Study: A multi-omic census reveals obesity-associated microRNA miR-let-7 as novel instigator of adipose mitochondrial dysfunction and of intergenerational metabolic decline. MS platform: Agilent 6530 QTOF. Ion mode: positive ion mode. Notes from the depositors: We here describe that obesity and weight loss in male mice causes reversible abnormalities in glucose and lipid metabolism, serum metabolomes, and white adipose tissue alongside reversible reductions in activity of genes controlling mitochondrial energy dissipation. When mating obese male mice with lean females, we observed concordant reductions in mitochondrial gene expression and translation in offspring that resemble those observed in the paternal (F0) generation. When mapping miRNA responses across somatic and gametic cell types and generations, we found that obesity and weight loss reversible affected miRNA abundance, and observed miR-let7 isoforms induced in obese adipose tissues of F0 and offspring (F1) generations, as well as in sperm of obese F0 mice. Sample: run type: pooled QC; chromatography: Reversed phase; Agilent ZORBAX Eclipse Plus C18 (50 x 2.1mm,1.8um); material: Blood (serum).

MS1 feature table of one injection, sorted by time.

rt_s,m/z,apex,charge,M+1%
148,156.047,1.6e3,-,-
148,207.985,1.2e3,-,-
148,91.504,1.2e3,-,-
148,230.100,1.2e3,-,-
148,151.035,1.6e3,-,-
148,241.153,1.3e3,-,-
148,183.988,1.1e3,-,-
149,174.955,1.1e3,-,-
149,257.968,1.1e3,-,-
149,138.964,1.0e3,-,-
149,315.998,3.2e3,-,-
149,130.044,1.3e3,-,-
149,147.108,9.2e2,-,-
149,181.987,1.3e3,-,-
149,194.117,1.3e3,-,-
149,102.128,9.0e2,-,-
150,145.047,2.2e3,-,-
150,469.107,1.5e3,1,39
150,469.102,1.8e3,1,32
150,128.072,1.3e3,-,-
150,168.063,1.1e3,-,-
150,102.013,5.6e3,-,-
150,131.070,1.2e3,-,-
150,389.129,1.0e3,-,-
150,197.997,9.3e2,-,-
151,178.122,1.4e3,-,-
151,144.064,5.4e3,-,-
151,209.039,2.2e3,-,-
151,87.044,1.7e3,-,-
151,186.075,9.5e2,-,-
151,183.101,1.5e3,-,-
151,249.029,1.3e3,-,-
151,171.994,1.0e3,-,-
152,119.071,4.2e3,-,-
152,218.995,2.4e3,-,-
152,290.158,1.0e3,-,-
152,203.139,8.7e2,-,-
152,103.039,3.9e3,-,-
152,147.068,3.8e3,-,-
152,45.035,2.1e3,-,-
152,95.026,1.7e3,-,-
152,145.048,2.6e3,-,-
152,196.152,1.3e3,-,-
153,235.047,3.4e3,-,-
153,133.088,3.0e3,-,-
154,154.968,1.7e3,-,-
154,143.958,8.9e2,-,-
154,127.039,1.0e3,-,-
154,167.015,1.5e3,-,-
155,186.973,1.0e3,-,-
155,181.990,9.0e2,-,-
155,169.046,2.0e3,-,-
155,159.065,9.2e2,-,-
155,151.037,1.3e3,-,-
155,230.101,1.3e3,-,-
156,128.068,1.0e3,-,-
156,249.143,1.7e3,-,-
156,203.052,1.4e3,-,-
157,140.068,3.6e3,-,-
157,145.046,2.4e3,-,-
157,136.052,2.2e3,-,-
157,224.127,1.5e3,-,-
157,199.987,8.4e2,-,-
158,140.961,1.1e3,-,-
158,149.986,1.1e3,-,-
158,156.048,1.5e3,-,-
158,146.074,1.1e3,-,-
158,152.025,1.3e3,-,-
158,236.944,8.7e2,-,-
159,151.033,1.2e3,-,-
159,138.964,1.1e3,-,-
159,207.986,1.4e3,-,-
159,116.071,1.3e3,-,-
160,116.975,1.7e3,-,-
160,102.128,8.7e2,-,-
160,180.990,1.4e3,-,-
161,327.191,2.2e3,-,-
161,43.055,4.5e3,-,-
161,147.075,1.1e3,-,-
162,84.081,4.9e3,-,-
162,61.065,2.5e3,-,-
162,201.005,1.8e3,-,-
162,418.120,1.3e3,-,-
162,119.087,9.2e2,-,-
162,97.969,4.3e3,-,-
162,167.012,2.2e3,-,-
162,159.066,1.6e3,-,-
162,115.059,1.3e3,-,-
162,277.028,1.3e3,-,-
162,161.177,1.3e3,-,-
162,42.035,3.8e3,-,-
162,117.057,1.2e3,-,-
162,133.061,1.1e3,-,-
162,199.083,9.8e2,-,-
163,221.091,2.3e3,-,-
163,195.993,1.7e3,-,-
163,193.097,1.3e3,-,-
163,290.161,4.2e3,1,26
163,142.059,1.5e3,-,-
163,417.117,4.9e3,-,-
